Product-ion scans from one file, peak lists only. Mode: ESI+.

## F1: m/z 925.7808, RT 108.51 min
100.1100 11
176.1526 6
341.2953 4
576.5013 5
597.4856 5
599.4912 5
771.6313 5
857.5664 5
877.7222 24
925.7797 100

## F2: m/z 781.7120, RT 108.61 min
90.9771 13
118.1199 22
119.1233 11
184.0717 100
598.4995 16
599.4970 8
605.5515 12
722.4771 30
723.4911 11
781.7076 35

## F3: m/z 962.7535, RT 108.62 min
46.0642 8
100.1102 16
106.8561 8
114.0666 5
229.1569 13
689.5680 6
758.9335 6
886.5447 5
902.7263 60
962.7458 100

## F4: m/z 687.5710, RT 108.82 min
64.9772 2
75.0448 1
109.1024 1
147.1141 1
158.9596 2
226.9490 2
319.2205 18
484.8447 1
573.3531 1
687.5671 100

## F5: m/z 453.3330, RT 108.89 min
187.0353 100
213.8958 4
273.7909 4
289.7883 9
318.7912 12
319.7933 4
362.7860 3
363.7851 16
408.7894 11
453.3343 30

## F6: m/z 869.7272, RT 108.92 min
46.0657 100
121.0510 39
203.1772 5
226.9521 5
269.2142 6
536.7658 9
576.4932 7
581.2439 7
600.5048 5
869.7171 58

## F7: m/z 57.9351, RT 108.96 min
42.0342 4
43.0424 12
48.3358 1
56.0491 4
57.9351 100

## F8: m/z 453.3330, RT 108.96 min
90.9756 5
172.8589 4
187.0359 100
201.8622 3
262.8526 5
273.7893 9
318.7907 39
363.7877 14
408.7857 24
453.3338 33

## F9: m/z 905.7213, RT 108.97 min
46.0649 22
262.2219 6
341.3010 4
517.3877 4
601.5131 5
614.4806 5
623.5243 6
628.5305 10
887.7328 3
905.7209 100

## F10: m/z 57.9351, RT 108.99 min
42.0343 11
43.0426 5
44.0496 1
57.9351 100

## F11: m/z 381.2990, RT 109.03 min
46.9470 100
80.9491 33
90.9763 43
149.1301 57
201.0157 30
290.7888 34
335.2336 28
338.2455 37
363.2645 32
381.2949 96

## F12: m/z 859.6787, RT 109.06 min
74.0952 4
429.3671 3
549.4849 13
559.4625 3
575.4825 4
576.5029 3
613.5556 4
620.4520 3
776.9633 5
859.6759 100

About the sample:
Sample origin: Homo sapiens
Instrument: 6545 Q-TOF LC/MS
Title: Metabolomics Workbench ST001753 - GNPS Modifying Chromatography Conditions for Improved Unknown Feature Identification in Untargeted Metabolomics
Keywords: GNPS
